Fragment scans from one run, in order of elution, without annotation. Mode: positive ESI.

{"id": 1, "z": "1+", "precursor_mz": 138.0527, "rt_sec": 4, "productMz": [138.055, 99.004, 96.079, 93.973, 93.055, 82.929, 82.061, 81.937, 72.938, 55.933], "intensity": [999, 37, 337, 36, 44, 30, 60, 205, 47, 53]}

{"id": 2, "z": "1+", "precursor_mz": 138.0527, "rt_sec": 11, "productMz": [138.055, 111.892, 110.059, 109.943, 96.081, 94.066, 81.937, 80.995, 72.938, 53.000], "intensity": [999, 25, 25, 28, 107, 25, 183, 32, 38, 23]}

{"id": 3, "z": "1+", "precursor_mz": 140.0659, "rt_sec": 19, "productMz": [140.068, 98.063, 96.079, 81.054, 80.993], "intensity": [999, 117, 507, 208, 198]}

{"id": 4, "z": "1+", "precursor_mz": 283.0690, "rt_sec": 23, "productMz": [283.072, 266.093, 265.167, 265.026, 255.036, 220.080, 219.073, 110.068], "intensity": [999, 22, 6, 12, 8, 22, 190, 18]}

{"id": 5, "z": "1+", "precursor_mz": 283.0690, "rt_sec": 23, "productMz": [283.073, 268.105, 240.115, 219.071, 219.042, 195.987, 192.056, 150.019, 121.038, 110.072], "intensity": [562, 129, 128, 999, 246, 134, 199, 157, 152, 120]}

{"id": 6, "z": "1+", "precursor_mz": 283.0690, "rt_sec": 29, "productMz": [283.067, 270.842, 253.045, 241.043, 240.069, 238.060, 219.074, 212.117, 185.042, 166.083], "intensity": [999, 96, 207, 75, 190, 103, 320, 67, 95, 57]}

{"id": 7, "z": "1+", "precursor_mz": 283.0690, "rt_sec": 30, "productMz": [267.074, 266.989, 240.131, 223.090, 219.073, 219.046, 195.039, 193.026, 110.071, 85.006], "intensity": [476, 534, 407, 469, 968, 551, 990, 991, 999, 960]}

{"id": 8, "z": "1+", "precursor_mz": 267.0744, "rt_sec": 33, "productMz": [225.987, 225.024, 224.940, 223.015, 211.134, 205.082, 204.071, 203.066, 176.046, 86.977], "intensity": [37, 127, 67, 51, 46, 204, 153, 999, 72, 57]}

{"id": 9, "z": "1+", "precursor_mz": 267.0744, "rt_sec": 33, "productMz": [226.021, 225.013, 220.985, 211.132, 206.982, 204.068, 203.066, 195.016, 176.046, 137.057], "intensity": [180, 226, 417, 999, 269, 647, 837, 334, 443, 200]}

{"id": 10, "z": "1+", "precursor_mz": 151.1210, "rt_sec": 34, "productMz": [139.049, 123.079, 122.073, 110.073, 109.064, 92.039, 82.057, 70.055, 68.041, 55.044], "intensity": [344, 297, 743, 999, 376, 344, 436, 761, 576, 304]}

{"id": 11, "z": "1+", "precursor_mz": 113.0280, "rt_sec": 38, "productMz": [113.029, 87.018, 86.015, 85.080, 85.039, 81.056, 71.067, 59.932, 57.932, 55.040], "intensity": [999, 64, 38, 41, 45, 197, 59, 52, 34, 107]}

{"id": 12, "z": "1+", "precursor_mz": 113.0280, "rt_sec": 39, "productMz": [86.008, 85.009, 84.001, 80.049, 73.008, 70.996, 55.932, 54.033, 53.038, 52.028], "intensity": [210, 470, 438, 473, 461, 999, 325, 519, 276, 741]}

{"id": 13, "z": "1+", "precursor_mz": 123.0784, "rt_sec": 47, "productMz": [108.040, 94.028, 83.048, 82.028, 81.021, 80.026, 67.033, 56.025, 55.021, 54.013], "intensity": [65, 70, 55, 398, 68, 97, 57, 74, 999, 85]}

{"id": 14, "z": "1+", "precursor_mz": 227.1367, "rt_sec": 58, "productMz": [209.115, 199.135, 182.117, 181.122, 181.090, 153.126, 87.089, 86.087, 86.051, 68.040], "intensity": [290, 254, 110, 320, 67, 364, 101, 999, 754, 121]}

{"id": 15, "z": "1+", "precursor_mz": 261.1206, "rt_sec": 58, "productMz": [234.121, 233.114, 155.065, 154.067, 137.065, 136.064, 120.070, 107.038, 98.049, 70.055], "intensity": [75, 126, 114, 58, 69, 479, 68, 428, 187, 999]}

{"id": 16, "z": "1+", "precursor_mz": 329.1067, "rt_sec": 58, "productMz": [144.037, 138.049, 133.064, 123.068, 122.061, 111.064, 110.060, 107.040, 70.058, 69.033], "intensity": [188, 192, 202, 999, 488, 297, 931, 347, 161, 392]}

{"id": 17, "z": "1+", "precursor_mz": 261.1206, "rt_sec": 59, "productMz": [261.117, 243.106, 233.120, 215.111, 187.114, 154.065, 120.075, 86.054, 70.059, 68.044], "intensity": [999, 66, 72, 87, 42, 31, 98, 131, 42, 74]}

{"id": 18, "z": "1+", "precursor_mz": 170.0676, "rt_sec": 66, "productMz": [128.017, 116.017, 89.010, 86.030, 69.025, 68.023, 59.043, 58.040, 57.044, 50.997], "intensity": [334, 482, 728, 425, 400, 999, 291, 529, 344, 491]}

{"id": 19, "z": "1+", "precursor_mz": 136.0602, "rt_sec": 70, "productMz": [136.059, 123.094, 122.076, 122.056, 109.082, 95.068, 94.023, 91.052, 70.063, 54.031], "intensity": [999, 46, 55, 85, 127, 56, 56, 44, 188, 66]}

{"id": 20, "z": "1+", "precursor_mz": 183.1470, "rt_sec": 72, "productMz": [183.146, 169.965, 157.151, 155.148, 139.126, 138.125, 127.080, 127.049, 114.087, 70.061], "intensity": [999, 43, 68, 189, 50, 577, 140, 63, 59, 282]}

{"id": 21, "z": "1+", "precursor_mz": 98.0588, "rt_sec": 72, "productMz": [98.057, 80.048, 79.048, 72.934, 71.065, 70.063, 69.052, 68.048, 56.031, 55.017], "intensity": [999, 20, 39, 38, 79, 820, 27, 47, 30, 31]}

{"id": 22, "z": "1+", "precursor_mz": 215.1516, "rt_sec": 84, "productMz": [215.152, 137.071, 132.079, 124.097, 111.090, 106.070, 105.067, 91.051, 77.036, 68.047], "intensity": [365, 51, 62, 72, 101, 74, 999, 65, 152, 106]}

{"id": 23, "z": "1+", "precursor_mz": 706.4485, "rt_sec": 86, "productMz": [706.454], "intensity": [999]}

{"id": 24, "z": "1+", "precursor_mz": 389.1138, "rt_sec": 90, "productMz": [371.125, 355.196, 276.082, 247.066, 245.184, 145.013], "intensity": [999, 373, 790, 393, 274, 362]}

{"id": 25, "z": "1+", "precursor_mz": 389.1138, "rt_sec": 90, "productMz": [274.184, 221.094, 211.106, 179.997, 157.013, 139.049, 139.034, 125.013, 95.986, 95.001], "intensity": [601, 906, 560, 611, 591, 999, 459, 527, 894, 852]}

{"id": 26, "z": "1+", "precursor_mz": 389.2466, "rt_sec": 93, "productMz": [389.245, 347.124, 331.195, 303.163, 274.747, 246.104, 216.136, 120.076, 107.045, 69.069], "intensity": [999, 329, 614, 330, 324, 326, 368, 468, 373, 436]}

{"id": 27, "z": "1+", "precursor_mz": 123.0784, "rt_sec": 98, "productMz": [108.005, 107.002, 105.020, 95.997, 81.026, 80.003, 79.008, 68.990, 67.010, 55.013], "intensity": [633, 315, 719, 640, 313, 318, 999, 356, 406, 576]}

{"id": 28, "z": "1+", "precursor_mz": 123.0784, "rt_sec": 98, "productMz": [107.021, 106.998, 81.020, 77.999, 76.993, 64.996, 55.892, 55.013, 52.999, 50.986], "intensity": [280, 267, 239, 397, 999, 321, 349, 447, 723, 511]}

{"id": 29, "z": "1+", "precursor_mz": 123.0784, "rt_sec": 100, "productMz": [107.034, 97.015, 95.037, 83.999, 83.003, 81.025, 68.990, 67.012, 56.009, 55.013], "intensity": [502, 323, 665, 521, 395, 999, 381, 986, 376, 922]}

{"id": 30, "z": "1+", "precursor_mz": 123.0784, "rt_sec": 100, "productMz": [106.998, 90.004, 83.997, 80.013, 79.009, 76.994, 64.996, 56.009, 55.014, 50.984], "intensity": [999, 319, 439, 301, 940, 653, 423, 421, 336, 773]}

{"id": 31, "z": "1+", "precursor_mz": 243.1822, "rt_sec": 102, "productMz": [200.024, 188.068, 185.082, 139.071, 121.015, 106.024, 105.021, 84.036, 80.986, 79.005], "intensity": [102, 61, 61, 91, 76, 110, 999, 66, 87, 71]}

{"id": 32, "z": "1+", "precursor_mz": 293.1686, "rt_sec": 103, "productMz": [276.028, 275.162, 235.075, 210.923, 195.040, 148.990, 125.052, 105.015, 98.051, 78.918], "intensity": [130, 106, 999, 94, 90, 159, 93, 182, 91, 85]}

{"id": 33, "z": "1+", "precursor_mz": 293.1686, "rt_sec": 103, "productMz": [221.055, 174.056, 173.050, 150.995, 144.030, 126.926, 96.005, 91.006, 68.992, 68.005], "intensity": [684, 999, 948, 850, 893, 745, 630, 864, 628, 813]}

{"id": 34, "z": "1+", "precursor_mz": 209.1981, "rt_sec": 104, "productMz": [182.032, 153.045, 139.073, 110.012, 71.041, 70.023, 69.027, 68.006, 56.009, 55.014], "intensity": [236, 288, 565, 240, 276, 741, 364, 343, 349, 999]}

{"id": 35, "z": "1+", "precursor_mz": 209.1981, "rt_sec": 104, "productMz": [110.009, 96.022, 95.012, 82.006, 80.987, 79.008, 69.003, 67.001, 57.029, 55.013], "intensity": [497, 963, 685, 999, 601, 679, 829, 661, 579, 527]}

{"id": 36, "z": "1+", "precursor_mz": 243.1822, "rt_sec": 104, "productMz": [226.065, 196.050, 189.979, 185.021, 171.061, 120.031, 105.022, 96.982, 93.021, 70.020], "intensity": [356, 464, 375, 999, 731, 584, 766, 356, 420, 764]}

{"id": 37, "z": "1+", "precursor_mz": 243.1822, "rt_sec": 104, "productMz": [202.066, 173.053, 152.045, 145.029, 121.027, 105.021, 84.033, 83.997, 71.972, 70.020], "intensity": [286, 924, 282, 251, 260, 999, 288, 316, 290, 255]}

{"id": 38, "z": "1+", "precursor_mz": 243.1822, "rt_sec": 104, "productMz": [214.102, 173.066, 172.058, 158.044, 146.044, 144.031, 103.006, 91.010, 79.010, 55.014], "intensity": [130, 208, 999, 147, 174, 193, 125, 125, 160, 134]}

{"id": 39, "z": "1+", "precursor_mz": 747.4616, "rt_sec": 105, "productMz": [747.454, 731.423, 585.185, 486.027, 447.137, 435.038, 418.991, 267.082], "intensity": [999, 25, 24, 13, 13, 6, 14, 10]}

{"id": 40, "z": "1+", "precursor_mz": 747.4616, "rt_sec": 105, "productMz": [747.454, 730.412, 730.271, 727.809, 700.975, 687.040, 632.362, 421.757, 257.017, 218.057], "intensity": [999, 22, 24, 34, 20, 20, 32, 29, 52, 24]}

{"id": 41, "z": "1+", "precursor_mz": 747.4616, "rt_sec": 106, "productMz": [747.451, 704.421, 643.379, 380.170, 366.160, 321.137, 280.863, 209.108, 179.051, 83.003], "intensity": [999, 30, 43, 94, 33, 54, 30, 28, 46, 45]}

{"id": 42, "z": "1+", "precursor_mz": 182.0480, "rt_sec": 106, "productMz": [168.013, 167.023, 154.928, 133.991, 129.016, 120.040, 79.008, 68.014, 64.997, 56.016], "intensity": [894, 593, 530, 733, 571, 827, 929, 539, 610, 999]}

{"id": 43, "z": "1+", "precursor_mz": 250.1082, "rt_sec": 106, "productMz": [236.011, 235.028, 223.923, 210.065, 183.969, 181.994, 131.015, 115.027, 111.005, 109.050], "intensity": [724, 388, 437, 643, 751, 999, 498, 391, 617, 887]}

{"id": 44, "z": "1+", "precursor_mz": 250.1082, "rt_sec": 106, "productMz": [237.043, 207.032, 191.084, 181.996, 181.038, 133.051, 124.957, 124.061, 123.028, 83.038], "intensity": [880, 706, 583, 999, 727, 573, 760, 599, 595, 577]}

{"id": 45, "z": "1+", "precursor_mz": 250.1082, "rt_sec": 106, "productMz": [222.061, 220.075, 210.038, 206.041, 195.036, 188.012, 157.039, 76.994, 67.010, 65.997], "intensity": [576, 951, 999, 579, 573, 729, 558, 866, 722, 833]}

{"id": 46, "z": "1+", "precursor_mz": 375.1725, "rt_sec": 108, "productMz": [359.111, 358.117, 357.114, 209.073, 181.078, 153.086, 148.992, 135.039, 86.051, 68.006], "intensity": [164, 226, 999, 144, 365, 160, 341, 235, 353, 189]}

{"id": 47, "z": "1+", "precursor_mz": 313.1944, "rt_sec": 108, "productMz": [283.986, 269.985, 257.051, 195.003, 178.960, 147.013, 120.977, 110.046, 84.915, 71.007], "intensity": [793, 342, 305, 449, 705, 438, 733, 362, 364, 999]}

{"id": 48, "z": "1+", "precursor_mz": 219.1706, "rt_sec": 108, "productMz": [203.086, 179.061, 177.082, 164.015, 162.987, 149.078, 137.028, 122.048, 96.981, 56.992], "intensity": [631, 394, 999, 400, 549, 465, 450, 423, 483, 514]}

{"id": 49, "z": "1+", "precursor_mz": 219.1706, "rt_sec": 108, "productMz": [131.996, 119.033, 118.994, 117.018, 110.012, 107.002, 96.023, 93.020, 79.007, 55.013], "intensity": [522, 999, 439, 486, 464, 405, 575, 476, 765, 542]}

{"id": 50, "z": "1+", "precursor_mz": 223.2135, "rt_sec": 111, "productMz": [223.215, 210.025, 209.024, 165.124, 148.115, 147.112, 111.003, 86.095, 69.032, 53.041], "intensity": [999, 60, 89, 72, 127, 89, 132, 89, 72, 85]}

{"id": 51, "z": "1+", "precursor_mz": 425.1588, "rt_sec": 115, "productMz": [407.239, 350.212, 305.092, 299.087, 253.144, 247.171, 223.076, 209.110, 137.051, 117.088], "intensity": [397, 611, 567, 701, 568, 490, 370, 556, 561, 999]}

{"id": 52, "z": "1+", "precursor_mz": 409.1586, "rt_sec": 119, "productMz": [380.142, 321.188, 289.087, 251.141, 204.165, 189.146, 183.047], "intensity": [205, 630, 999, 505, 185, 730, 975]}

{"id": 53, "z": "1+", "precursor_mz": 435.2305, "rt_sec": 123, "productMz": [399.275, 336.282, 311.146, 288.167, 222.152, 194.135, 177.105, 164.111, 123.058], "intensity": [625, 798, 621, 527, 967, 586, 999, 686, 865]}

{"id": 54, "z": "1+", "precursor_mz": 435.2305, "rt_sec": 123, "productMz": [377.240, 280.260, 207.054, 179.130, 175.135, 144.067, 140.123, 111.060, 107.107, 59.075], "intensity": [784, 561, 620, 595, 541, 999, 452, 427, 495, 445]}

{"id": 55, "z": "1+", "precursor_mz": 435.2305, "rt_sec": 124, "productMz": [389.099, 375.174, 337.075, 335.162, 273.147, 219.039, 175.095, 154.009, 98.019, 59.019], "intensity": [453, 220, 275, 293, 297, 337, 281, 869, 689, 999]}

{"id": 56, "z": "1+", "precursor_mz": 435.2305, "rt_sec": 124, "productMz": [377.214, 376.199, 321.154, 311.124, 277.121, 263.081, 221.041, 208.033, 163.025, 101.012], "intensity": [609, 545, 425, 374, 485, 406, 400, 394, 423, 999]}

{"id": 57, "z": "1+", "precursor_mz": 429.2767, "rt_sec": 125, "productMz": [413.270, 388.185, 387.185, 213.052, 163.018, 139.019, 136.012, 121.049, 110.031, 68.017], "intensity": [90, 354, 999, 88, 87, 106, 83, 92, 107, 81]}

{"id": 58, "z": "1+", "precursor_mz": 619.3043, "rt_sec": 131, "productMz": [619.309, 564.310, 507.204, 507.167, 499.347, 447.266, 371.229, 318.090, 200.986], "intensity": [999, 11, 8, 12, 17, 7, 15, 6, 23]}

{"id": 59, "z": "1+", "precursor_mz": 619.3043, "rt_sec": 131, "productMz": [619.308, 499.352, 433.334, 385.087, 362.217, 340.093, 215.136, 158.119, 81.069, 59.047], "intensity": [999, 43, 15, 17, 15, 19, 21, 15, 27, 26]}

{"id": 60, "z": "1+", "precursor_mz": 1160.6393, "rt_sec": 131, "productMz": [1160.646, 1156.513, 1078.627, 1033.540, 835.575, 749.403, 726.493, 708.445, 322.173, 296.200], "intensity": [999, 19, 18, 22, 21, 23, 27, 40, 33, 21]}

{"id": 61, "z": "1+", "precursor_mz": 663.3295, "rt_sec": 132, "productMz": [663.334, 549.327, 540.447, 495.231, 473.302, 363.155, 221.048, 213.185, 185.114, 154.091], "intensity": [999, 135, 79, 111, 76, 223, 109, 75, 212, 108]}

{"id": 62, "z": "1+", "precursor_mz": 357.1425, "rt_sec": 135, "productMz": [357.147, 317.157, 233.151, 205.159, 195.064, 169.080, 151.080, 83.014, 73.026], "intensity": [999, 22, 11, 17, 13, 7, 12, 8, 16]}

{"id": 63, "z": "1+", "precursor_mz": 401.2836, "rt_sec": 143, "productMz": [401.281, 317.252, 57.070, 55.054], "intensity": [999, 347, 648, 782]}

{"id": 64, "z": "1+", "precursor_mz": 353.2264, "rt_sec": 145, "productMz": [353.227, 296.288, 252.271, 184.097, 183.805, 183.098, 174.085, 169.067, 153.127, 109.099], "intensity": [999, 67, 52, 24, 18, 314, 8, 16, 97, 55]}

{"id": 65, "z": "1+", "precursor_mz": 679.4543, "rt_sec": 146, "productMz": [679.460, 502.832], "intensity": [999, 50]}

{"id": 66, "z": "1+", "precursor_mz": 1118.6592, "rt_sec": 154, "productMz": [1118.668, 1087.723, 649.382, 215.068], "intensity": [999, 5, 7, 6]}

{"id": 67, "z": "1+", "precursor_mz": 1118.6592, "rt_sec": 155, "productMz": [1118.667, 1101.661, 955.320, 858.521, 623.361, 577.640, 510.271], "intensity": [999, 7, 7, 7, 6, 7, 8]}

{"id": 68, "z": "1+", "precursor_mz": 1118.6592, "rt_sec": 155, "productMz": [1118.669, 1005.569, 990.541, 902.543, 699.463, 625.360, 593.323, 476.251, 411.216, 274.980], "intensity": [999, 16, 9, 8, 8, 8, 7, 12, 7, 7]}

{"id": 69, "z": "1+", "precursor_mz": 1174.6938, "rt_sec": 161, "productMz": [1174.701, 1168.236, 497.282, 433.268, 57.066], "intensity": [999, 5, 6, 5, 9]}

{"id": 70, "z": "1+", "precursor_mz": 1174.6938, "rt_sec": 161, "productMz": [1174.700, 1063.589, 1062.597, 1061.644, 1061.596, 898.540, 663.441, 653.405, 504.305, 395.207], "intensity": [999, 7, 7, 10, 20, 7, 7, 7, 7, 6]}

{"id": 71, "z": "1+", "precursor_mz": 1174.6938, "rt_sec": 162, "productMz": [1174.691, 1170.740, 1168.386, 1148.679, 973.583, 627.374], "intensity": [999, 15, 23, 5, 26, 52]}

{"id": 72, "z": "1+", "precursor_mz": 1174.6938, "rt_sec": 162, "productMz": [1174.696, 1172.444, 1168.694, 1145.625, 1145.572, 1061.664, 1061.594, 940.121, 925.522, 403.271], "intensity": [999, 14, 40, 63, 70, 31, 45, 39, 9, 43]}

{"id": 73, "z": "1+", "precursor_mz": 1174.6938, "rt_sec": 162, "productMz": [1174.688, 1146.600, 1144.645, 1061.605, 850.296, 736.398, 681.412, 661.335, 566.288, 90.983], "intensity": [999, 77, 38, 47, 72, 67, 113, 85, 71, 87]}

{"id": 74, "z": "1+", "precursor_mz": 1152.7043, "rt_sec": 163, "productMz": [1152.703, 1135.726, 1134.680, 1123.650, 741.737, 726.466, 715.442, 532.319, 344.718], "intensity": [999, 8, 21, 57, 24, 79, 69, 22, 63]}

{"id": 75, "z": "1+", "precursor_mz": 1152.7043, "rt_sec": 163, "productMz": [1152.711, 1145.173, 1137.719, 1135.691, 1134.713, 1134.681, 1118.672, 715.446, 621.369, 213.093], "intensity": [999, 79, 94, 116, 135, 139, 117, 90, 99, 75]}

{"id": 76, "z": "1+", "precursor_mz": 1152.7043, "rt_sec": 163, "productMz": [1136.719, 1134.723, 934.585, 821.503, 714.442, 622.390, 621.374, 593.379, 255.175, 156.085], "intensity": [908, 593, 641, 605, 780, 640, 766, 999, 880, 907]}

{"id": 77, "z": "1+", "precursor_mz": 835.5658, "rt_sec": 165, "productMz": [835.573, 830.436, 820.439, 705.510, 448.048, 297.268, 291.234, 203.893, 132.098, 59.052], "intensity": [999, 8, 18, 14, 17, 17, 6, 16, 15, 36]}

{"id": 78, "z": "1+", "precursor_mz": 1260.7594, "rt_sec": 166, "productMz": [1260.769, 1257.104, 1253.625, 1230.751, 1149.666, 1148.704, 1148.655, 1107.683, 1020.544, 548.122], "intensity": [999, 10, 10, 9, 13, 14, 21, 22, 10, 11]}

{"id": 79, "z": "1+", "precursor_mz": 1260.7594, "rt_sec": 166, "productMz": [1260.762, 1258.563, 1253.882, 1155.690, 1149.666, 1149.411, 1148.667, 1132.672, 1114.259, 1005.582], "intensity": [999, 15, 12, 12, 40, 8, 49, 8, 9, 11]}

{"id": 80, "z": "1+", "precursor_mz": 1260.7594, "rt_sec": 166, "productMz": [1260.763, 1151.645, 1150.742, 1150.671, 1149.676, 1148.677, 1130.719, 1119.717, 990.518, 589.367], "intensity": [999, 22, 23, 81, 265, 366, 21, 21, 33, 32]}

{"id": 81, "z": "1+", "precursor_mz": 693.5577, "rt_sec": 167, "productMz": [693.565, 691.168, 259.163, 233.166], "intensity": [999, 7, 13, 10]}

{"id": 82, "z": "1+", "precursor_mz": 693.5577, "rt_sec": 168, "productMz": [693.565, 640.345, 639.351, 605.391, 580.246, 529.388, 455.325, 303.228, 241.061, 109.101], "intensity": [999, 29, 19, 22, 16, 14, 15, 19, 28, 14]}

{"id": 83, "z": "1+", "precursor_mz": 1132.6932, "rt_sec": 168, "productMz": [1104.022, 1019.617, 957.643, 886.588, 495.289], "intensity": [999, 850, 749, 779, 826]}

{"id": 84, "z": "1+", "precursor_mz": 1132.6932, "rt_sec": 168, "productMz": [1124.614, 1089.673, 1020.625, 1016.722, 945.917, 691.416, 645.398, 573.365, 564.623, 482.215], "intensity": [999, 573, 645, 893, 536, 929, 576, 537, 601, 919]}

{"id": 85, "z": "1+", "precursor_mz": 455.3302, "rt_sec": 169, "productMz": [455.335], "intensity": [999]}

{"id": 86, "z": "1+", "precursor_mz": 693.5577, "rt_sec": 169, "productMz": [693.565, 691.256, 659.386, 450.300, 391.272], "intensity": [999, 8, 6, 9, 11]}

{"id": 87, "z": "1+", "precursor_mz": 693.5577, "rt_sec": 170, "productMz": [693.568, 600.110, 507.405, 459.999, 437.334, 433.287, 165.050, 157.105, 81.026], "intensity": [999, 7, 10, 5, 11, 8, 10, 9, 15]}

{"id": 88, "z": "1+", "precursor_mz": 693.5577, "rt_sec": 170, "productMz": [693.562, 691.556, 678.379, 648.413, 441.282, 380.242, 309.284, 253.139, 150.043, 87.043], "intensity": [999, 9, 15, 9, 10, 16, 9, 16, 10, 24]}

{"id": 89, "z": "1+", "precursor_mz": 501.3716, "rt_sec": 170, "productMz": [501.376, 483.451, 475.335, 429.286, 401.257, 343.218, 265.180, 222.145, 205.066, 165.124], "intensity": [999, 17, 24, 22, 21, 13, 33, 87, 13, 23]}

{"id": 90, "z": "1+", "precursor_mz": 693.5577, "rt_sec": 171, "productMz": [693.565, 689.838, 114.921], "intensity": [999, 7, 7]}

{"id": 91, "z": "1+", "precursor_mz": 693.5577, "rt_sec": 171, "productMz": [693.565, 618.372, 575.345, 542.404, 437.311, 423.141, 360.194, 308.163, 265.139, 59.052], "intensity": [999, 11, 10, 9, 7, 7, 9, 8, 9, 16]}

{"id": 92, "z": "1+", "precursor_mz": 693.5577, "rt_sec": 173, "productMz": [693.565, 403.136, 194.112], "intensity": [999, 8, 8]}

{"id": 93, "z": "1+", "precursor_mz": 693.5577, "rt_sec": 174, "productMz": [693.561, 689.148, 635.448, 629.421, 601.353, 309.269, 223.097, 207.116, 195.094, 122.030], "intensity": [999, 14, 20, 12, 30, 9, 14, 18, 10, 15]}

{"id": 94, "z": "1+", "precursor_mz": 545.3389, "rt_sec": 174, "productMz": [545.341, 541.895, 530.433, 513.422, 511.247, 375.203, 309.205, 267.164, 266.130, 97.098], "intensity": [999, 27, 7, 49, 34, 47, 26, 34, 126, 153]}

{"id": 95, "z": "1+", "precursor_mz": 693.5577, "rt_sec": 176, "productMz": [693.565, 690.287, 675.448, 634.429, 396.214, 317.222, 194.111, 57.032], "intensity": [999, 5, 5, 7, 8, 7, 15, 7]}

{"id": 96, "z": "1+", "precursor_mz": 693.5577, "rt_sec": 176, "productMz": [693.561, 585.371, 482.198, 425.191, 349.260, 331.174, 311.287, 309.274, 305.092, 59.048], "intensity": [999, 22, 21, 32, 37, 24, 29, 20, 33, 34]}

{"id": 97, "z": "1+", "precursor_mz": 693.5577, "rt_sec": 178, "productMz": [693.565, 690.338, 625.469, 616.493, 589.360, 532.398, 465.243, 271.945, 59.062], "intensity": [999, 5, 14, 14, 5, 7, 20, 12, 42]}

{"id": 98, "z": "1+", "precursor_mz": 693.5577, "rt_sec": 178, "productMz": [693.562, 638.441, 518.324, 396.191, 395.270, 311.288, 279.124, 234.155, 218.054, 153.050], "intensity": [999, 32, 43, 32, 25, 26, 27, 31, 35, 28]}

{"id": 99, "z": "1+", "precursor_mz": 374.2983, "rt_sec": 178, "productMz": [217.122, 193.052], "intensity": [557, 999]}

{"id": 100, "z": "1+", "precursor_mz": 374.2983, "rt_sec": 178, "productMz": [374.303, 71.090], "intensity": [999, 523]}

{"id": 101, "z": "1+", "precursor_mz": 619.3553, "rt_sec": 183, "productMz": [619.361, 615.876, 555.243, 349.240, 339.143], "intensity": [999, 10, 22, 11, 23]}

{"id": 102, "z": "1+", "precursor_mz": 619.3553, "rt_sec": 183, "productMz": [619.360, 522.251, 488.429, 478.378, 451.356, 393.232, 305.243, 267.005], "intensity": [999, 11, 19, 32, 9, 19, 18, 21]}

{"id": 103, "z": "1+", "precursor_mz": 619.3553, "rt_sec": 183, "productMz": [619.360, 584.451, 532.416, 490.387, 291.251, 289.169, 283.264, 280.114, 107.007, 99.079], "intensity": [999, 30, 23, 117, 28, 103, 36, 82, 40, 86]}

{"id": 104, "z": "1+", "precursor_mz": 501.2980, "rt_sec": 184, "productMz": [501.304, 444.340, 89.059], "intensity": [999, 13, 9]}

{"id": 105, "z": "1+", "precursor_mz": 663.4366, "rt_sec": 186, "productMz": [663.441, 661.287, 607.391, 527.361, 527.320, 505.423, 435.232, 388.323, 350.762, 276.167], "intensity": [999, 18, 19, 37, 48, 28, 168, 19, 28, 17]}

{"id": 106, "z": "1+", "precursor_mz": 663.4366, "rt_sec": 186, "productMz": [575.474, 537.447, 505.409, 436.246, 435.231, 337.740, 312.299, 309.275, 87.045, 81.028], "intensity": [83, 118, 81, 124, 999, 86, 99, 138, 107, 93]}

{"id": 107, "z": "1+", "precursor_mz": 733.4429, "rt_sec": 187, "productMz": [733.452, 729.874, 719.243, 666.393, 566.895, 435.232, 387.404, 189.965, 97.937], "intensity": [999, 30, 11, 21, 35, 69, 31, 12, 24]}

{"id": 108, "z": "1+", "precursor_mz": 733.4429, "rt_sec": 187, "productMz": [733.449, 569.226, 560.423, 478.229, 446.295, 436.243, 435.232, 360.343, 123.043, 121.941], "intensity": [999, 18, 49, 39, 21, 44, 62, 60, 25, 18]}

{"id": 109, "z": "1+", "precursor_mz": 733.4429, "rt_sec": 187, "productMz": [733.454, 689.460, 684.417, 554.363, 509.349, 435.301, 435.237, 410.168, 400.292, 154.054], "intensity": [999, 81, 137, 117, 103, 106, 136, 96, 167, 91]}

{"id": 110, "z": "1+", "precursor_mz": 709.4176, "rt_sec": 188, "productMz": [709.415, 679.490, 525.339, 435.224, 277.343, 249.152, 86.095], "intensity": [999, 106, 94, 43, 62, 34, 300]}

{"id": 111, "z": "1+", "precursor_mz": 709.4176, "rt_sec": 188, "productMz": [709.411, 692.384, 624.395, 415.247, 367.150, 301.887, 271.111, 220.108, 158.962, 87.040], "intensity": [999, 169, 156, 181, 204, 171, 276, 195, 227, 143]}

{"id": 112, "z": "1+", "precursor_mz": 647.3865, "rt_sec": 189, "productMz": [647.850, 647.674, 647.395], "intensity": [6, 9, 999]}

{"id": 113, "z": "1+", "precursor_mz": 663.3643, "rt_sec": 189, "productMz": [631.408, 607.393, 606.371, 433.402, 407.140, 356.345, 310.271, 265.139, 249.111, 231.113], "intensity": [691, 425, 424, 999, 873, 400, 434, 740, 809, 496]}

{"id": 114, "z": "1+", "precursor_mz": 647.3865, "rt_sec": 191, "productMz": [647.387, 587.469, 558.456, 443.909, 412.973, 391.240, 391.210, 342.780, 271.100, 223.122], "intensity": [999, 18, 9, 69, 24, 14, 47, 19, 22, 14]}

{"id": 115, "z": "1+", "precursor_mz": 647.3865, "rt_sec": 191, "productMz": [647.390, 549.368, 392.208, 391.240, 391.208, 391.143, 338.239, 337.229, 302.115, 129.055], "intensity": [999, 58, 64, 60, 66, 66, 62, 61, 95, 83]}

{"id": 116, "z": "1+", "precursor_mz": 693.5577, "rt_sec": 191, "productMz": [693.562, 558.946, 438.237, 437.234, 436.235], "intensity": [999, 10, 6, 41, 37]}

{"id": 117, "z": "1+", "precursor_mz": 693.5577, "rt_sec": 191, "productMz": [693.563, 493.261, 492.702, 438.271, 437.239, 436.237, 435.236, 347.292, 310.278, 228.166], "intensity": [999, 6, 7, 7, 82, 46, 23, 15, 7, 30]}

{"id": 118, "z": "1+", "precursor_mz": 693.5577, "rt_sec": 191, "productMz": [693.563, 437.240, 436.233, 435.229, 381.176, 380.163, 378.265, 311.298, 281.062, 71.083], "intensity": [999, 153, 99, 63, 28, 21, 41, 20, 26, 60]}

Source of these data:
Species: Antarctic bacteria
Mass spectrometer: Agilent QTOF
Medium: M1
Treatment: sodium nitroprusside (SNP)
Data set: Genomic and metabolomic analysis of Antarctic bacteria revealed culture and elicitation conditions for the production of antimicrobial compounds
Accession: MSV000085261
